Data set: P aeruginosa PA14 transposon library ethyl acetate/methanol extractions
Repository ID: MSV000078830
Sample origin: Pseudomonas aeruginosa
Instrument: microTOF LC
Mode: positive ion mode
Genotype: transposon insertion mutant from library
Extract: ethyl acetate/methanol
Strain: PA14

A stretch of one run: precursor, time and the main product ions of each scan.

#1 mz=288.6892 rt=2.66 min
70.065 = 100; 93.044 = 116; 95.061 = 61; 110.074 = 999; 111.076 = 74; 116.072 = 218; 138.068 = 70; 178.137 = 786; 181.115 = 55; 206.132 = 116; 223.158 = 707; 224.156 = 105; 251.154 = 152; 252.150 = 71

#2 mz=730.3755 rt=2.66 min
147.115 = 72; 217.137 = 215; 226.157 = 161; 244.169 = 999; 245.165 = 95; 340.134 = 142; 459.211 = 49; 488.290 = 132

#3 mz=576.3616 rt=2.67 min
110.072 = 246; 116.072 = 102; 138.068 = 92; 178.137 = 217; 183.151 = 683; 211.148 = 686; 223.156 = 986; 224.160 = 138; 229.157 = 114; 251.151 = 999; 252.151 = 180; 326.208 = 317; 327.212 = 99; 461.294 = 185

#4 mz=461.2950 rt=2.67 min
70.067 = 197; 169.134 = 351; 197.130 = 187; 251.133 = 50; 263.141 = 999; 264.145 = 109; 265.149 = 70; 360.195 = 690; 361.190 = 65; 364.227 = 77

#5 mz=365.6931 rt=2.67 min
70.067 = 272; 104.055 = 122; 120.082 = 111; 122.061 = 126; 130.089 = 96; 147.115 = 348; 167.085 = 969; 168.086 = 91; 178.122 = 124; 195.079 = 128; 217.135 = 268; 227.141 = 83; 244.166 = 999; 245.170 = 196

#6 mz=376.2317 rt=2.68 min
84.044 = 66; 86.096 = 145; 204.073 = 68; 205.049 = 63; 217.139 = 149; 218.120 = 65; 229.156 = 999; 230.164 = 65; 245.132 = 107; 263.148 = 84; 283.149 = 66; 306.087 = 65; 308.164 = 65; 371.179 = 66

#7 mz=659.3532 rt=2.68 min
141.109 = 153; 169.099 = 212; 199.107 = 166; 217.132 = 125; 227.105 = 296; 228.107 = 82; 229.125 = 157; 247.133 = 135; 298.154 = 91; 316.165 = 122; 344.185 = 999; 345.185 = 170; 491.253 = 142; 659.345 = 104

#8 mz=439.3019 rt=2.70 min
70.067 = 142; 86.097 = 106; 98.063 = 42; 116.073 = 111; 183.152 = 999; 184.156 = 57; 211.147 = 869; 212.149 = 114; 229.159 = 375; 230.161 = 54; 324.229 = 44; 326.210 = 222

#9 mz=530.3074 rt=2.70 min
70.067 = 52; 120.086 = 100; 127.088 = 117; 155.084 = 383; 217.136 = 142; 229.158 = 999; 230.162 = 106; 245.129 = 67; 284.137 = 50; 286.182 = 158; 287.182 = 51; 302.155 = 59; 383.232 = 154

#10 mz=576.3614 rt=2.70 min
110.072 = 171; 178.139 = 212; 183.153 = 507; 184.155 = 76; 206.134 = 81; 211.148 = 924; 212.149 = 223; 223.159 = 999; 224.160 = 82; 229.153 = 135; 251.154 = 818; 252.158 = 190; 326.212 = 471; 461.287 = 145

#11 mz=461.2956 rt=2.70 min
70.066 = 151; 169.136 = 151; 195.109 = 198; 197.128 = 389; 198.134 = 175; 223.163 = 144; 239.095 = 97; 263.141 = 999; 264.148 = 180; 315.073 = 88; 360.196 = 794; 361.196 = 169; 362.213 = 99; 364.222 = 90

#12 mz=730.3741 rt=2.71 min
129.096 = 76; 167.087 = 90; 217.139 = 274; 226.158 = 140; 243.098 = 66; 244.167 = 999; 245.149 = 74; 309.142 = 60; 312.150 = 60; 340.133 = 153; 341.153 = 84; 391.223 = 61; 488.289 = 155; 730.364 = 308

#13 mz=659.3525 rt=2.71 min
120.082 = 71; 141.105 = 101; 169.100 = 206; 199.109 = 184; 217.137 = 72; 227.105 = 349; 229.123 = 110; 245.131 = 96; 247.132 = 48; 298.156 = 51; 316.167 = 111; 344.185 = 999; 345.190 = 137; 491.251 = 96

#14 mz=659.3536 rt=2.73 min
120.084 = 69; 141.104 = 117; 169.100 = 204; 199.110 = 135; 217.137 = 51; 227.105 = 284; 229.122 = 120; 245.127 = 62; 247.131 = 71; 316.168 = 83; 326.174 = 44; 344.185 = 999; 345.187 = 125; 491.250 = 91

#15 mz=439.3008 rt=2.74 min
70.067 = 117; 86.097 = 149; 98.058 = 75; 116.073 = 95; 183.151 = 999; 184.152 = 163; 211.147 = 959; 212.152 = 80; 229.158 = 495; 230.161 = 93; 296.235 = 50; 324.228 = 100; 326.212 = 352; 327.214 = 89

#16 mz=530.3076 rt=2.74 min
70.068 = 48; 120.084 = 66; 127.088 = 176; 155.083 = 363; 183.155 = 51; 217.139 = 94; 229.157 = 999; 230.159 = 85; 245.133 = 64; 286.178 = 139; 302.149 = 61; 383.227 = 199

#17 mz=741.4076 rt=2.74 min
155.082 = 331; 183.155 = 458; 217.132 = 172; 229.155 = 186; 230.118 = 999; 252.137 = 229; 264.102 = 168; 269.161 = 174; 337.222 = 582; 365.215 = 460; 399.201 = 161; 484.292 = 392; 512.287 = 630; 513.292 = 227

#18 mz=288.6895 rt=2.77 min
70.067 = 136; 83.065 = 53; 86.098 = 56; 93.045 = 62; 95.062 = 76; 110.073 = 999; 111.075 = 65; 116.072 = 169; 178.136 = 737; 179.135 = 55; 206.132 = 108; 223.157 = 779; 224.160 = 90; 251.154 = 186

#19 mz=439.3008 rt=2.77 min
70.067 = 95; 86.097 = 97; 98.063 = 140; 116.075 = 242; 183.154 = 493; 184.153 = 196; 195.114 = 99; 211.149 = 519; 212.149 = 140; 213.132 = 110; 229.156 = 999; 230.164 = 223; 311.114 = 105; 326.209 = 423

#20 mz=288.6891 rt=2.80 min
70.067 = 68; 83.060 = 40; 86.098 = 64; 95.060 = 73; 110.074 = 999; 111.078 = 64; 116.070 = 117; 178.137 = 578; 179.137 = 41; 206.129 = 69; 223.158 = 463; 224.165 = 70; 251.151 = 216

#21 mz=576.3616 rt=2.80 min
110.072 = 160; 116.073 = 157; 178.137 = 311; 183.152 = 557; 211.146 = 761; 212.149 = 73; 223.157 = 999; 224.160 = 173; 229.158 = 121; 251.153 = 676; 252.153 = 84; 324.225 = 89; 326.210 = 258; 461.287 = 103

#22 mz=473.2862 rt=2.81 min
70.066 = 74; 120.081 = 69; 183.151 = 49; 217.137 = 305; 229.156 = 999; 230.160 = 94; 245.131 = 119; 263.141 = 41; 376.223 = 51

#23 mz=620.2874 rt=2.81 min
116.067 = 90; 167.074 = 112; 181.076 = 177; 183.142 = 112; 185.097 = 178; 211.144 = 243; 217.136 = 999; 223.160 = 108; 233.099 = 226; 235.150 = 130; 245.129 = 666; 261.094 = 196; 263.140 = 196; 360.190 = 252

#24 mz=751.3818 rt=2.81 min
136.076 = 288; 166.095 = 166; 169.135 = 341; 197.129 = 149; 233.132 = 305; 261.124 = 428; 263.145 = 796; 326.174 = 324; 342.189 = 194; 360.193 = 275; 392.184 = 251; 461.249 = 156; 489.234 = 999; 490.240 = 373

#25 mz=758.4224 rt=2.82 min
199.110 = 106; 217.137 = 207; 227.106 = 152; 229.121 = 74; 245.132 = 112; 247.128 = 69; 268.169 = 174; 344.184 = 999; 345.188 = 159; 387.236 = 55; 471.218 = 62; 491.249 = 64; 588.303 = 182; 589.303 = 58

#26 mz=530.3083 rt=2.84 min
120.082 = 66; 127.089 = 139; 155.084 = 256; 217.137 = 72; 229.157 = 999; 230.159 = 107; 245.132 = 40; 284.144 = 53; 286.180 = 76; 302.150 = 40; 383.230 = 84

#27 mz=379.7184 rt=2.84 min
70.066 = 258; 118.087 = 144; 120.081 = 231; 122.090 = 149; 143.120 = 133; 169.102 = 176; 171.114 = 363; 199.113 = 130; 217.134 = 999; 218.138 = 304; 227.104 = 354; 229.121 = 203; 245.130 = 425; 268.162 = 231

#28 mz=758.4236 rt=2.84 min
199.109 = 71; 217.136 = 160; 227.105 = 238; 229.122 = 65; 245.130 = 106; 247.131 = 44; 268.167 = 150; 344.185 = 999; 345.185 = 135; 387.240 = 54; 588.303 = 207; 589.306 = 52

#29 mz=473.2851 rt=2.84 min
70.066 = 195; 120.081 = 61; 183.153 = 49; 217.136 = 382; 222.120 = 46; 229.158 = 999; 230.160 = 195; 231.163 = 42; 245.129 = 57; 303.139 = 44; 326.684 = 44; 360.197 = 71; 431.232 = 45

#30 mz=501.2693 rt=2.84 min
70.065 = 176; 136.079 = 167; 155.082 = 309; 183.150 = 184; 184.075 = 88; 213.089 = 288; 229.104 = 109; 230.116 = 999; 233.131 = 292; 245.131 = 169; 252.140 = 140; 261.123 = 147; 337.227 = 312; 365.216 = 178

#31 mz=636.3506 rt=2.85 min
116.073 = 223; 120.085 = 140; 136.078 = 97; 233.135 = 999; 234.141 = 81; 261.130 = 895; 262.140 = 93; 263.135 = 49; 279.136 = 216; 358.216 = 58; 376.189 = 270; 377.188 = 57

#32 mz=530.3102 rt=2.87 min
70.066 = 41; 127.090 = 206; 155.084 = 305; 229.159 = 999; 230.160 = 95; 284.142 = 54

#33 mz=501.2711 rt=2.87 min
127.093 = 144; 133.066 = 118; 155.084 = 290; 183.151 = 348; 204.141 = 131; 213.089 = 251; 217.136 = 137; 230.117 = 999; 233.133 = 182; 240.176 = 118; 245.127 = 116; 261.128 = 199; 301.197 = 109; 337.226 = 257

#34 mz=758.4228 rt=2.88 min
199.112 = 119; 217.134 = 218; 218.138 = 63; 227.106 = 245; 229.149 = 96; 245.135 = 133; 247.133 = 83; 268.169 = 107; 326.176 = 51; 344.183 = 999; 345.190 = 182; 346.189 = 49; 491.247 = 78; 588.305 = 143

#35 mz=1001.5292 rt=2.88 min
155.087 = 254; 183.151 = 231; 229.154 = 145; 230.117 = 561; 233.131 = 197; 245.129 = 136; 261.127 = 328; 337.225 = 999; 365.220 = 821; 366.219 = 187; 594.322 = 837; 595.332 = 175; 744.397 = 144; 772.401 = 222

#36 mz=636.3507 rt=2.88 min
116.067 = 99; 201.143 = 118; 226.157 = 156; 229.156 = 263; 230.146 = 115; 233.135 = 972; 235.139 = 131; 257.127 = 164; 261.128 = 999; 263.146 = 99; 279.138 = 235; 285.966 = 110; 310.148 = 104; 376.189 = 364

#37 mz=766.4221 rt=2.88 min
127.079 = 44; 155.082 = 175; 183.149 = 79; 229.157 = 999; 230.146 = 79; 302.150 = 104; 337.227 = 85; 365.219 = 107; 530.298 = 99; 531.302 = 54; 594.330 = 54

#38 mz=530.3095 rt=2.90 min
127.090 = 240; 155.084 = 292; 229.159 = 999; 230.160 = 80; 284.141 = 56

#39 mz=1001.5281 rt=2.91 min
183.153 = 407; 217.140 = 212; 230.119 = 636; 233.132 = 258; 252.138 = 214; 253.143 = 146; 337.225 = 999; 338.229 = 247; 365.223 = 613; 390.183 = 181; 594.324 = 711; 595.324 = 279; 772.408 = 177; 1001.517 = 383

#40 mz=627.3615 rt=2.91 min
127.090 = 146; 155.084 = 204; 183.153 = 142; 217.132 = 139; 218.139 = 68; 229.157 = 774; 230.154 = 76; 270.142 = 83; 286.180 = 247; 337.227 = 307; 383.229 = 999; 384.238 = 236; 484.299 = 154; 627.353 = 93

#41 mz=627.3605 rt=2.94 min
129.104 = 128; 136.083 = 176; 155.086 = 410; 211.148 = 211; 217.137 = 368; 229.157 = 999; 245.136 = 189; 263.137 = 125; 283.138 = 131; 286.177 = 224; 365.225 = 199; 383.232 = 596; 384.249 = 170; 530.311 = 150

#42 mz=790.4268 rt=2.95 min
155.079 = 187; 183.151 = 145; 229.159 = 956; 233.131 = 242; 286.181 = 225; 382.663 = 83; 383.231 = 999; 384.233 = 152; 433.246 = 83; 505.251 = 169; 530.290 = 145; 627.348 = 128; 683.865 = 102; 790.425 = 214

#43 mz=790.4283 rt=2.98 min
136.079 = 116; 155.083 = 80; 229.159 = 590; 230.165 = 91; 233.133 = 203; 245.132 = 100; 261.127 = 186; 286.177 = 153; 337.229 = 87; 365.225 = 110; 383.229 = 999; 384.236 = 197; 390.177 = 83; 530.287 = 133

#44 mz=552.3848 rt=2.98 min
136.079 = 91; 147.085 = 40; 159.110 = 42; 183.154 = 130; 211.149 = 338; 212.152 = 49; 213.094 = 67; 229.156 = 999; 230.115 = 250; 235.149 = 71; 306.221 = 48; 324.225 = 49; 331.216 = 41

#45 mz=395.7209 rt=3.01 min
70.066 = 453; 120.080 = 423; 127.087 = 179; 136.077 = 999; 148.076 = 162; 155.080 = 257; 217.136 = 745; 218.136 = 217; 229.155 = 249; 233.130 = 329; 245.133 = 334; 261.127 = 381; 286.178 = 174; 302.151 = 297

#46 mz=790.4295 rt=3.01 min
120.081 = 89; 136.077 = 92; 155.084 = 248; 217.136 = 162; 229.156 = 703; 230.161 = 100; 233.133 = 135; 245.130 = 88; 261.124 = 248; 286.180 = 274; 383.231 = 999; 384.233 = 182; 408.195 = 73; 530.294 = 159

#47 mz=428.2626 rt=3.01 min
70.067 = 227; 169.138 = 990; 170.140 = 193; 171.118 = 555; 197.135 = 257; 199.109 = 518; 236.137 = 288; 263.137 = 343; 296.198 = 343; 298.176 = 999; 299.181 = 184; 353.215 = 202; 395.267 = 187; 397.245 = 392

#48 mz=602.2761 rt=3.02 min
116.076 = 230; 166.116 = 122; 167.084 = 239; 217.134 = 999; 243.085 = 367; 245.132 = 376; 257.090 = 178; 340.137 = 495; 341.157 = 236; 354.678 = 119; 358.143 = 140; 360.201 = 157; 361.192 = 131; 451.206 = 125

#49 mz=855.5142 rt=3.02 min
197.130 = 105; 199.111 = 77; 263.143 = 201; 296.195 = 97; 298.178 = 220; 360.195 = 999; 361.195 = 152; 369.252 = 82; 397.244 = 297; 459.260 = 68; 468.314 = 83; 478.298 = 69; 496.310 = 355; 497.313 = 87

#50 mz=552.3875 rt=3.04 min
70.067 = 42; 86.097 = 42; 183.152 = 375; 211.145 = 468; 212.149 = 44; 229.157 = 999; 230.160 = 81; 324.227 = 87

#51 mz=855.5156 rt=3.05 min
169.137 = 56; 195.117 = 53; 197.134 = 61; 263.143 = 137; 280.164 = 58; 296.199 = 90; 298.178 = 256; 360.194 = 999; 361.196 = 184; 397.242 = 335; 468.317 = 80; 478.307 = 56; 496.315 = 207; 497.311 = 100

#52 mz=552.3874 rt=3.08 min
183.153 = 309; 211.145 = 366; 229.157 = 999; 230.159 = 77; 324.231 = 55

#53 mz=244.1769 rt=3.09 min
92.081 = 160; 154.077 = 193; 159.069 = 999; 160.074 = 80; 172.074 = 283; 173.080 = 99; 185.081 = 217; 186.105 = 127; 196.095 = 113; 203.109 = 94; 242.031 = 94; 242.145 = 165

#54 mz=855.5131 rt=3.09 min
229.152 = 140; 268.203 = 138; 298.182 = 218; 342.127 = 96; 360.195 = 999; 397.249 = 267; 398.254 = 106; 408.276 = 86; 422.239 = 112; 468.312 = 88; 479.291 = 122; 491.677 = 109; 496.316 = 143; 555.305 = 86

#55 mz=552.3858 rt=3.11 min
70.065 = 52; 86.096 = 45; 183.151 = 238; 211.147 = 425; 212.147 = 82; 229.157 = 999; 230.158 = 145; 324.235 = 52; 552.382 = 49

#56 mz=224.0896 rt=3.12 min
152.051 = 173; 170.057 = 46; 179.062 = 999; 181.077 = 59; 182.082 = 47; 197.072 = 71; 206.078 = 47; 207.057 = 286; 208.061 = 110

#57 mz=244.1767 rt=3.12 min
145.052 = 157; 159.073 = 999; 172.080 = 188; 173.098 = 230; 183.081 = 176; 242.150 = 115

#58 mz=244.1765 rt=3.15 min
114.063 = 65; 130.068 = 68; 143.077 = 76; 146.059 = 65; 159.070 = 805; 160.078 = 199; 172.075 = 262; 179.947 = 71; 185.075 = 85; 196.112 = 65; 198.063 = 79; 214.119 = 93; 227.058 = 57; 244.175 = 999

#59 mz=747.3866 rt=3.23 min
70.066 = 55; 116.074 = 108; 211.145 = 101; 233.132 = 999; 234.127 = 83; 261.127 = 473; 262.126 = 70; 279.137 = 114; 372.183 = 249; 376.189 = 306; 377.191 = 95; 441.249 = 75; 469.243 = 191; 489.277 = 62

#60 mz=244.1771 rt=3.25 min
84.050 = 109; 105.046 = 140; 125.080 = 106; 145.051 = 98; 157.074 = 132; 158.058 = 109; 159.069 = 999; 160.070 = 253; 169.086 = 98; 172.075 = 584; 173.080 = 90; 181.095 = 106; 184.076 = 679; 185.086 = 207
